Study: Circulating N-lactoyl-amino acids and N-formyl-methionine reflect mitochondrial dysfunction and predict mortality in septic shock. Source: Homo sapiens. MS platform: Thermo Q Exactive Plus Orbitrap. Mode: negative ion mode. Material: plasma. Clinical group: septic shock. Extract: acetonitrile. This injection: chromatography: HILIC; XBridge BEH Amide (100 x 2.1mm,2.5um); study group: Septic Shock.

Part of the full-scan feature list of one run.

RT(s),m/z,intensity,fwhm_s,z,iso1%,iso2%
119,295.808,3.2e4,12,-,-,-
119,293.107,3.1e4,7,-,-,-
120,207.089,5.0e5,21,-,-,-
120,179.035,3.1e5,21,1,11,-
120,242.177,1.8e5,21,-,-,-
120,299.060,1.1e5,21,-,-,-
120,429.234,8.8e4,15,-,-,-
120,163.051,8.8e4,12,-,-,-
120,299.069,6.9e4,21,-,-,-
120,225.114,5.7e4,24,-,-,-
120,193.087,5.5e4,24,-,-,-
120,136.991,5.4e4,20,-,-,-
120,271.094,5.2e4,13,-,-,-
120,258.055,4.7e4,18,-,-,-
120,186.077,4.1e4,12,-,-,-
120,343.168,4.1e4,12,-,-,-
120,94.030,4.0e4,34,-,-,-
120,213.078,3.6e4,8,-,-,-
120,223.083,3.5e4,9,-,-,-
120,396.063,3.4e4,11,-,-,-
120,838.190,3.2e4,8,-,-,-
120,250.109,3.1e4,6,-,-,-
121,237.098,4.4e5,12,1,10,-
121,177.077,2.3e5,11,-,-,-
121,631.183,5.5e4,15,-,-,-
121,187.098,4.0e4,19,-,-,-
121,581.366,3.2e4,12,-,-,-
123,138.056,8.8e5,23,1,9,-
123,160.106,2.9e5,24,-,-,-
123,256.054,9.9e4,20,-,-,-
123,115.082,8.6e4,12,-,-,-
123,381.049,7.1e4,18,-,-,-
123,354.088,5.9e4,23,-,-,-
123,561.313,5.7e4,15,-,-,-
123,134.047,5.1e4,52,-,-,-
123,165.050,5.0e4,11,-,-,-
123,385.209,4.8e4,12,-,-,-
123,204.124,4.4e4,9,-,-,-
123,156.001,3.9e4,37,-,-,-
123,167.071,3.9e4,11,-,-,-
123,116.072,3.5e4,11,-,-,-
124,255.161,7.9e4,47,-,-,-
124,90.986,7.8e4,23,-,-,-
124,152.044,6.8e4,20,-,-,-
124,391.286,6.5e4,20,-,-,-
124,165.063,5.9e4,18,-,-,-
124,222.087,5.4e4,19,-,-,-
124,255.070,5.4e4,14,-,-,-
124,361.105,4.2e4,27,-,-,-
125,256.060,6.2e5,21,1,6,-
125,147.045,4.7e5,20,1,9,-
125,257.052,3.0e5,21,-,-,-
125,156.991,2.9e5,98,-,-,-
125,885.550,1.3e5,9,1,60,-
125,181.051,1.1e5,45,-,-,-
125,82.041,1.0e5,13,-,-,-
125,375.086,9.5e4,25,-,-,-
125,210.104,7.9e4,18,-,-,-
125,317.099,5.2e4,11,-,-,-
125,818.210,4.6e4,19,-,-,-
125,603.354,4.6e4,17,-,-,-
125,255.042,4.3e4,11,-,-,-
125,117.046,3.9e4,12,-,-,-
125,99.987,3.8e4,21,-,-,-
125,123.028,3.2e4,20,-,-,-
126,447.206,4.0e5,27,1,23,-
126,71.014,2.0e5,18,-,-,-
126,400.057,1.8e5,13,-,-,-
126,208.092,6.3e4,18,-,-,-
126,425.977,5.9e4,9,-,-,-
126,74.763,5.2e4,19,-,-,-
126,222.765,4.3e4,11,-,-,-
126,605.339,3.6e4,15,-,-,-
127,115.004,5.8e5,12,-,-,-
127,145.087,2.2e5,37,-,-,-
127,119.050,2.1e5,20,-,-,-
127,332.088,1.4e5,24,-,-,-
127,247.120,1.0e5,17,-,-,-
127,400.954,5.6e4,11,-,-,-
127,612.144,5.6e4,20,-,-,-
128,178.844,4.3e5,16,-,-,-
128,140.919,3.6e5,14,-,-,-
128,596.083,3.6e5,12,1,26,105
128,127.040,3.0e5,19,-,-,-
128,122.033,1.6e5,17,-,-,-
128,516.116,1.1e5,21,-,-,-
128,861.550,6.7e4,10,-,-,-
128,255.114,6.5e4,31,-,-,-
128,423.979,6.0e4,10,-,-,-
128,165.049,5.9e4,17,-,-,-
128,181.842,5.7e4,13,-,-,-
128,108.046,4.8e4,21,-,-,-
128,233.027,3.4e4,8,-,-,-
128,137.036,3.3e4,7,-,-,-
130,382.965,1.4e5,13,-,-,-
130,552.133,9.9e4,25,-,-,-
130,337.004,8.6e4,12,-,-,-
130,598.160,8.4e4,25,-,-,-
130,339.002,7.8e4,13,-,-,-
130,235.118,5.0e4,8,-,-,-
130,102.020,4.8e4,28,-,-,-
130,173.036,4.6e4,8,-,-,-
130,601.173,4.3e4,8,-,-,-
130,281.108,4.2e4,26,-,-,-
130,554.130,4.0e4,20,-,-,-
130,620.063,3.1e4,8,-,-,-
131,72.993,7.2e5,14,-,-,-
131,180.842,4.3e5,16,-,-,-
131,100.004,3.0e5,16,-,-,-
131,252.070,1.7e5,26,-,-,-
131,296.114,1.4e5,20,-,-,-
131,547.201,1.1e5,10,2,40,-
131,332.134,8.6e4,29,-,-,-
131,263.068,5.0e4,11,-,-,-
131,111.009,3.0e4,24,-,-,-
132,151.040,6.1e5,21,-,-,-
132,578.247,4.4e5,34,1,35,9
132,142.917,3.8e5,14,-,-,-
132,311.223,1.7e5,24,1,19,-
132,257.078,1.0e5,13,-,-,-
132,195.066,9.2e4,19,-,-,-
132,147.066,7.6e4,14,-,-,-
132,427.059,7.3e4,22,-,-,-
132,268.639,7.2e4,18,-,-,-
132,267.631,6.8e4,13,-,-,-
132,179.844,6.1e4,13,-,-,-
132,402.952,5.2e4,10,-,-,-
132,474.162,4.7e4,12,-,-,-
132,175.051,4.3e4,42,-,-,-
132,602.347,4.1e4,19,-,-,-
132,668.215,4.0e4,5,-,-,-
132,453.080,3.9e4,17,-,-,-
132,449.082,3.8e4,11,-,-,-
132,263.633,3.8e4,13,-,-,-
133,93.035,2.2e5,25,-,-,-
133,490.177,1.6e5,32,1,27,-
133,232.976,1.6e5,10,-,-,-
133,578.347,1.3e5,28,1,34,-
133,262.133,1.1e5,21,-,-,-
133,300.201,1.1e5,27,-,-,-
133,132.067,6.3e4,10,-,-,-
133,335.170,6.2e4,20,-,-,-
133,576.231,4.9e4,28,-,-,-
133,428.051,4.6e4,20,-,-,-
133,529.181,4.5e4,12,-,-,-
133,581.366,4.4e4,10,-,-,-
133,186.974,4.4e4,12,-,-,-
133,287.105,4.2e4,16,-,-,-
133,447.312,4.1e4,14,-,-,-
133,254.637,4.1e4,8,-,-,-
133,318.110,3.9e4,19,-,-,-
133,457.281,3.6e4,16,-,-,-
133,142.051,3.2e4,23,-,-,-
133,155.071,3.0e4,16,-,-,-
134,167.083,1.6e5,18,-,-,-
134,230.978,1.5e5,11,-,-,-
134,197.057,1.1e5,11,-,-,-
134,582.378,1.1e5,29,1,35,-
134,401.064,1.0e5,11,-,-,-
134,194.057,8.7e4,13,-,-,-
134,228.074,8.4e4,32,-,-,-
134,662.312,7.0e4,10,-,-,-
134,105.038,6.7e4,19,-,-,-
134,513.343,6.3e4,24,-,-,-
134,600.139,6.1e4,27,-,-,-
134,451.080,5.4e4,12,-,-,-
134,552.331,3.8e4,13,-,-,-
134,112.041,3.5e4,22,-,-,-
136,449.255,3.8e5,29,1,31,-
136,157.087,3.7e5,41,-,-,-
136,335.152,2.9e5,19,2,36,-
136,255.621,2.0e5,14,2,32,-
136,369.156,1.9e5,27,1,21,-
136,113.061,1.8e5,21,-,-,-
136,413.054,1.6e5,17,-,-,-
136,411.056,1.5e5,16,-,-,-
136,399.066,1.1e5,10,-,-,-
136,179.072,8.0e4,21,-,-,-
136,480.310,7.2e4,27,-,-,-
136,131.066,5.7e4,5,-,-,-
136,165.041,4.6e4,32,-,-,-
136,124.040,4.5e4,47,-,-,-
136,91.056,3.9e4,13,-,-,-
136,293.107,3.4e4,8,-,-,-
137,267.124,6.0e5,22,-,-,-
137,426.055,4.4e5,24,-,-,-
137,111.020,2.5e5,13,-,-,-
137,423.069,9.9e4,19,-,-,-
137,106.044,8.4e4,17,-,-,-
137,218.046,8.1e4,22,-,-,-
137,187.028,7.6e4,11,-,-,-
137,318.017,7.2e4,7,-,-,-
137,140.986,6.3e4,19,-,-,-
137,131.075,5.9e4,17,-,-,-
137,193.035,5.1e4,54,-,-,-
137,172.143,4.9e4,24,-,-,-
137,631.183,4.0e4,5,-,-,-
137,264.139,3.7e4,14,-,-,-
137,283.130,3.7e4,6,-,-,-
137,441.214,3.5e4,12,-,-,-
